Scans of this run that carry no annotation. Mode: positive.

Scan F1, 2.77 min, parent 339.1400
Main peaks (>20%): m/z 123.042 175.035 193.084 209.079 225.074 251.089 251.126 279.121
Other peaks (<20%): m/z 125.021 137.058 165.053 181.084 191.105 207.101 223.095 225.055 235.131 239.090 251.162 256.966 257.039 257.077 257.114 265.105 267.121 281.100 321.132 321.169

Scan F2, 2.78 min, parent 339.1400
Main peaks (>20%): m/z 123.102 193.094 209.086 225.037 239.113 251.131 257.091 265.142 267.112 279.089 281.108 321.238
Other peaks (<20%): m/z 137.078 165.139 167.092 179.069 181.065 191.176 195.142 207.161 219.198 221.071 223.086 235.132 237.118 277.231 293.185 307.224

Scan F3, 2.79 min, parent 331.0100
Main peaks (>20%): m/z 331.012
Other peaks (<20%): m/z 98.984 104.992 116.981 132.987 147.003 151.053 161.018 173.019 175.034 181.063 186.057 203.107 231.058 235.111 248.967 249.001 249.022 249.108 253.121 262.983 271.092 271.127 271.146 273.111 281.077 285.183 298.986

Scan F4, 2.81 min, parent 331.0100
Main peaks (>20%): m/z 203.139 249.044 253.164 271.166 285.285 298.987 313.159
Other peaks (<20%): m/z 175.178 183.123 198.192 199.176 227.129 229.177 231.165 235.170 243.226 248.143 254.028 255.091 257.153 263.140 272.128 273.253 287.204 289.060 295.059 312.284 314.220

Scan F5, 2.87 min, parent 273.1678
Main peaks (>20%): m/z 215.137 255.138 256.203
Other peaks (<20%): m/z 101.042 111.133 147.098 149.084 153.177 161.068 163.159 165.205 167.115 171.204 173.207 179.185 187.123 189.208 191.165 195.106 199.158 209.188 213.068 227.173 229.261 231.106 237.278 241.265 245.155

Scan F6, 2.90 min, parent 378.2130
Main peaks (>20%): m/z 97.130 99.009 101.038 111.150 115.049 123.103 157.110 159.007 248.120 343.273 359.268 360.194 361.213 378.214
Other peaks (<20%): m/z 95.121 109.098 127.135 139.156 141.123 142.085 155.191 231.041 290.224 297.145 318.188 319.245 327.177 346.212

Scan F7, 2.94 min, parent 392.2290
Main peaks (>20%): m/z 99.025 113.037 156.995 329.214 357.124 374.236 375.138
Other peaks (<20%): m/z 97.018 101.014 109.056 111.117 115.083 123.134 125.127 127.053 139.135 141.036 149.020 169.152 171.094 187.142 227.090 262.144 280.158 332.276 341.099 347.230 373.402

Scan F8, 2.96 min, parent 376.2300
Main peaks (>20%): m/z 99.045 157.068 341.139 358.423 359.176
Other peaks (<20%): m/z 97.118 101.050 111.071 113.028 115.038 123.064 125.128 127.031 139.150 141.075 153.125 167.113 169.142 171.160 181.049 183.147 246.247 299.170 301.088 313.135 316.251 331.262 376.229

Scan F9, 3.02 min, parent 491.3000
Main peaks (>20%): m/z 95.085 97.065 99.044 113.060 115.077 117.041 121.103 123.042 417.217 431.211 491.297
Other peaks (<20%): m/z 96.894 192.035 268.136 433.468

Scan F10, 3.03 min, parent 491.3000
Main peaks (>20%): m/z 361.225 403.213 431.166 456.255 473.359 474.299
Other peaks (<20%): m/z 123.065 185.233 247.094 253.215 285.166 287.307 291.253 301.084 303.090 305.228 329.183 377.308 391.379 393.243 414.387 417.294 429.360 433.208 445.389 447.386 455.393 459.343

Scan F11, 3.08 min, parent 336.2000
Main peaks (>20%): m/z 115.052 277.119 318.280 319.230
Other peaks (<20%): m/z 85.113 97.072 99.086 101.132 109.116 111.101 123.161 131.032 141.135 155.084 157.148 189.145 204.171 218.259 222.262 245.083 248.210 276.275 278.255 290.335 291.204 300.158 301.249 308.192

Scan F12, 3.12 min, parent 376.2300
Main peaks (>20%): m/z 99.042 157.052 341.074 359.179
Other peaks (<20%): m/z 101.093 109.106 111.065 113.131 115.084 123.087 125.085 127.120 141.066 143.161 153.079 169.148 171.103 183.131 246.211 299.127 301.010 313.212 316.162 317.058 331.217 357.428 358.350 376.231

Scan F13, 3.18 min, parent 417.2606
Main peaks (>20%): m/z 383.335 400.249 401.236
Other peaks (<20%): m/z 97.119 99.128 109.142 111.144 113.053 115.147 123.075 125.121 139.109 153.073 155.145 157.145 165.192 169.128 213.192 227.172 288.225 330.137 337.329 341.282 355.153 358.304 367.264 373.221 382.715

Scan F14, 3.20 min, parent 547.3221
Main peaks (>20%): m/z 357.139 417.180 487.253 528.686 529.414 530.324 547.324
Other peaks (<20%): m/z 123.116 169.142 197.095 269.214 327.256 343.079 359.173 401.290 418.307 427.222 449.129 459.380 471.302 473.283 483.334 484.362 489.371 501.403 503.361 512.324 515.438

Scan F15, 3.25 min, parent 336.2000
Main peaks (>20%): m/z 94.095 97.065 131.071 196.162 214.993 239.223 318.203 327.656

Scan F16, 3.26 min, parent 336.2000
Main peaks (>20%): m/z 97.102 318.132 319.105
Other peaks (<20%): m/z 94.968 101.119 109.017 111.125 113.142 115.064 123.142 125.100 130.935 133.065 139.173 157.140 206.227 222.199 248.209 269.323 274.337 276.042 277.187 278.177 285.159 290.142 300.291 301.174 308.232

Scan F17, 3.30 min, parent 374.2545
Main peaks (>20%): m/z 86.107 146.103 357.166
Other peaks (<20%): m/z 99.068 111.110 113.048 123.044 125.103 141.186 153.085 155.123 156.998 167.161 169.056 171.145 181.192 209.136 213.114 229.139 297.097 299.121 311.224 314.220 323.287 329.176 339.134 355.439 356.297

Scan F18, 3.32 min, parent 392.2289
Main peaks (>20%): m/z 99.021 113.048 157.099 357.042 374.310 375.158
Other peaks (<20%): m/z 97.113 101.095 109.137 111.029 115.074 123.084 125.092 127.085 131.049 141.015 148.974 167.125 169.031 171.068 262.148 280.130 329.102 332.239 333.297 341.245 347.189 373.333

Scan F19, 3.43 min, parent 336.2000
Main peaks (>20%): m/z 97.064 113.060 115.076 123.080 123.117 138.094 157.088 238.252 249.259 276.131 318.209

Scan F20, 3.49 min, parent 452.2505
Main peaks (>20%): m/z 331.131 332.135 378.096 388.197 395.101 396.106 434.158
Other peaks (<20%): m/z 97.065 99.044 115.075 142.980 148.041 154.993 165.031 166.035 175.014 231.081 232.082 265.270 287.004 321.030 322.032 339.040 340.042 353.320 370.186 377.091 400.443

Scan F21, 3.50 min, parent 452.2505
Main peaks (>20%): m/z 388.195 395.179 396.115 433.262 434.233 435.256
Other peaks (<20%): m/z 99.026 101.134 111.107 113.056 115.130 123.137 141.108 157.061 321.261 322.310 331.026 332.200 364.331 387.229 391.404 392.349 393.400 394.487 406.450 416.414 417.296 418.357

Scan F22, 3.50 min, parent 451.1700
Main peaks (>20%): m/z 331.132 377.093 387.194 395.103 433.155
Other peaks (<20%): m/z 135.021 165.032 175.016 231.079 313.121 321.030 339.041 369.184

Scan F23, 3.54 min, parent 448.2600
Main peaks (>20%): m/z 169.066 318.155 413.192 430.421 431.243
Other peaks (<20%): m/z 97.132 99.050 101.112 109.104 111.062 113.114 115.057 123.082 125.073 137.150 141.022 155.047 157.081 187.030 204.132 229.172 301.198 371.198 381.333 385.205 397.279 403.159 429.407

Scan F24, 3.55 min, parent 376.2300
Main peaks (>20%): m/z 99.062 157.036 341.201 358.433 359.207
Other peaks (<20%): m/z 97.070 101.101 109.063 111.078 113.049 115.110 123.139 127.133 141.071 153.091 169.053 171.174 183.135 246.171 271.008 299.206 301.223 313.225 319.258 320.094 325.214 331.306 340.035

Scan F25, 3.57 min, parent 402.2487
Main peaks (>20%): m/z 329.163 343.185 346.246 347.283 357.192 385.287 386.217
Other peaks (<20%): m/z 137.043 179.071 197.166 211.173 255.244 271.197 275.137 283.291 303.054 305.150 315.227 326.117 339.134 340.162 345.244 358.278 359.226 361.313 367.147 368.149 375.377

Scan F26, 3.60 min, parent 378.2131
Main peaks (>20%): m/z 97.058 99.031 101.095 111.094 113.023 115.136 123.069 141.078 157.070 248.154 343.272 360.285 361.164
Other peaks (<20%): m/z 85.119 109.094 124.149 131.166 137.138 139.063 142.131 155.134 159.079 227.214 231.205 315.153 318.206 334.332 342.425

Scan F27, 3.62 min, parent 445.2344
Main peaks (>20%): m/z 385.011 410.287 427.292 428.250 429.138 436.714
Other peaks (<20%): m/z 123.115 211.138 237.192 255.205 257.144 271.065 311.143 313.167 315.036 325.295 329.248 331.364 341.271 357.256 363.229 381.299 382.214 387.156 399.295 400.309 401.233 409.337

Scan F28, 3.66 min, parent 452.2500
Main peaks (>20%): m/z 331.132 332.135 378.096 388.198 395.104 396.106 434.158
Other peaks (<20%): m/z 97.065 99.044 101.060 109.150 135.021 139.075 142.959 165.031 166.035 169.030 175.015 232.080 321.028 322.031 339.042 340.043 347.904 360.806 370.186 377.092 409.317

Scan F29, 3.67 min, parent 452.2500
Main peaks (>20%): m/z 388.209 395.133 396.141 433.259 434.245
Other peaks (<20%): m/z 97.088 99.062 111.115 113.067 115.057 123.059 137.125 139.170 141.145 157.124 279.213 322.268 331.152 331.942 387.201 392.353 393.220 394.315 407.308 416.369 417.185 418.208 435.272

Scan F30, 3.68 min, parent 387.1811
Main peaks (>20%): m/z 105.060 281.112
Other peaks (<20%): m/z 97.123 108.985 119.016 126.985 137.057 144.982 183.096 203.122 233.177 245.186 255.147 263.084 265.063 299.221 327.174 331.229 341.218 342.281 351.305 368.366 369.267 370.184

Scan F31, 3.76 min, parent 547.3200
Main peaks (>20%): m/z 417.202 512.301 528.590 529.376 530.326 547.314
Other peaks (<20%): m/z 269.147 318.217 344.918 361.152 373.217 403.161 418.285 443.230 447.169 449.149 459.301 469.295 470.390 484.318 485.316 487.216 489.349 501.400 503.316 511.472 515.188 538.246

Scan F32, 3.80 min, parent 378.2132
Main peaks (>20%): m/z 97.005 99.052 113.090 115.144 123.129 157.114 343.207 360.134 361.207
Other peaks (<20%): m/z 101.104 109.119 111.135 137.169 141.131 142.166 159.127 171.049 195.199 215.166 231.177 248.180 290.245 315.267 318.102 319.303 322.178 333.390 342.203

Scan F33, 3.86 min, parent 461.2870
Main peaks (>20%): m/z 417.218 427.215 444.341 445.228
Other peaks (<20%): m/z 97.030 99.139 101.088 109.039 111.109 113.033 115.126 123.101 125.160 139.126 157.139 169.138 183.168 215.164 243.053 255.231 332.235 385.158 387.286 399.269 402.188 409.377 426.160 443.313

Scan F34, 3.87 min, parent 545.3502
Main peaks (>20%): m/z 415.291 510.333 527.336 528.356 536.859
Other peaks (<20%): m/z 225.044 267.250 269.154 283.219 325.222 327.262 355.286 357.244 385.283 399.336 425.238 441.301 447.165 451.309 457.308 469.350 485.223 487.383 499.179 500.133 509.177 513.388 526.441

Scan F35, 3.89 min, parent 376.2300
Main peaks (>20%): m/z 99.062 157.049 320.142 341.136 359.215
Other peaks (<20%): m/z 97.090 101.089 109.092 111.067 113.033 115.136 123.052 125.139 139.166 141.108 155.160 169.015 171.215 183.217 246.157 271.220 299.146 301.182 313.241 316.206 319.140 321.139 331.239

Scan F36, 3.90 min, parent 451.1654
Main peaks (>20%): m/z 387.197 395.086 433.178
Other peaks (<20%): m/z 331.202 337.228 363.203 377.110 387.803 391.188 395.753 434.299

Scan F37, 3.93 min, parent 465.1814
Main peaks (>20%): m/z 387.188 409.112 433.148
Other peaks (<20%): m/z 331.174 377.178 405.216 433.749 447.292

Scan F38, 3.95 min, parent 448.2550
Main peaks (>20%): m/z 169.090 318.213 392.141 413.250 430.351 431.227
Other peaks (<20%): m/z 97.072 99.066 101.104 109.059 113.086 115.061 123.145 125.129 127.159 139.170 141.172 157.089 187.189 204.150 301.138 371.230 381.240 385.195 403.250 412.364 429.377 431.967

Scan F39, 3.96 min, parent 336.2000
Main peaks (>20%): m/z 97.065 101.060 113.060 113.946 120.065 123.081 132.017 137.097 138.092 142.849 142.857 222.148 244.105 250.113 258.226 276.132 290.245 318.180 318.215

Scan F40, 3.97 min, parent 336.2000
Main peaks (>20%): m/z 318.162 319.102
Other peaks (<20%): m/z 95.116 97.047 101.069 107.070 109.124 111.110 113.019 115.073 123.115 141.174 145.148 153.136 169.045 189.067 205.126 247.155 258.226 273.042 276.248 277.022 285.243 290.199 294.209 300.327 301.213 308.253

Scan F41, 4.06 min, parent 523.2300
Main peaks (>20%): m/z 393.235 463.287 465.268 504.613 505.392
Other peaks (<20%): m/z 179.101 237.139 279.156 281.249 293.152 295.252 309.219 319.028 321.265 323.258 335.310 351.247 365.359 395.340 409.279 419.309 423.441 435.342 449.366 464.515 487.387 488.294 506.240

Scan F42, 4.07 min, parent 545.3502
Main peaks (>20%): m/z 415.057 485.410 487.283 510.360 527.217 528.273 545.349
Other peaks (<20%): m/z 255.291 267.170 269.179 311.186 327.247 329.197 339.228 355.279 359.265 413.271 447.161 457.341 469.411 482.383 484.805 500.434 501.334 503.259 509.353 513.426 536.806

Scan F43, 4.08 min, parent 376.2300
Main peaks (>20%): m/z 99.044 132.125 133.118 157.015 320.136 321.015 341.144 359.163
Other peaks (<20%): m/z 101.060 109.118 111.054 113.074 115.148 123.073 125.047 141.098 147.009 169.113 181.136 227.153 299.236 301.175 313.178 319.128 325.114 331.252 347.089 357.725

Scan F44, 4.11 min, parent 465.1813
Main peaks (>20%): m/z 387.230 409.139 433.192
Other peaks (<20%): m/z 331.171 377.145

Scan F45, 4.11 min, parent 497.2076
Main peaks (>20%): m/z 401.215 419.173 447.167 465.167 479.199
Other peaks (<20%): m/z 197.024 301.135 419.862 441.124

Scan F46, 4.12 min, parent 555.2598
Main peaks (>20%): m/z 123.042 137.058 181.084 193.084 195.100 197.058 223.094 237.111 245.095 253.106 267.120 295.153 301.157 401.210 419.219 423.003 497.209 499.030
Other peaks (<20%): m/z 179.068 197.079 207.100 209.079 251.128 281.134 295.116 311.149 325.164 425.216

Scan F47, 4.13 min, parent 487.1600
Main peaks (>20%): m/z 487.164
Other peaks (<20%): m/z 244.228 319.111 375.173 431.236

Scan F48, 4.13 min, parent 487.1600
Main peaks (>20%): m/z 244.231 431.223
Other peaks (<20%): m/z 375.167 469.332

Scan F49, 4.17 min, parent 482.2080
Main peaks (>20%): m/z 465.229
Other peaks (<20%): m/z 393.315 421.295 422.261 423.259 447.276 463.307 464.382

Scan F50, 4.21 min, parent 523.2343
Main peaks (>20%): m/z 465.198
Other peaks (<20%): m/z 281.260 293.134 307.205 309.171 323.137 339.194 351.290 393.149 407.292 423.197 425.091 435.381 447.522 463.359 465.979 467.342 479.346 505.429 506.248

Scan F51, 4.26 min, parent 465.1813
Main peaks (>20%): m/z 387.206 409.086 433.143
Other peaks (<20%): m/z 331.234 377.093 433.790

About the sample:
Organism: Homo sapiens
Acquired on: LTQ Velos ETD
Study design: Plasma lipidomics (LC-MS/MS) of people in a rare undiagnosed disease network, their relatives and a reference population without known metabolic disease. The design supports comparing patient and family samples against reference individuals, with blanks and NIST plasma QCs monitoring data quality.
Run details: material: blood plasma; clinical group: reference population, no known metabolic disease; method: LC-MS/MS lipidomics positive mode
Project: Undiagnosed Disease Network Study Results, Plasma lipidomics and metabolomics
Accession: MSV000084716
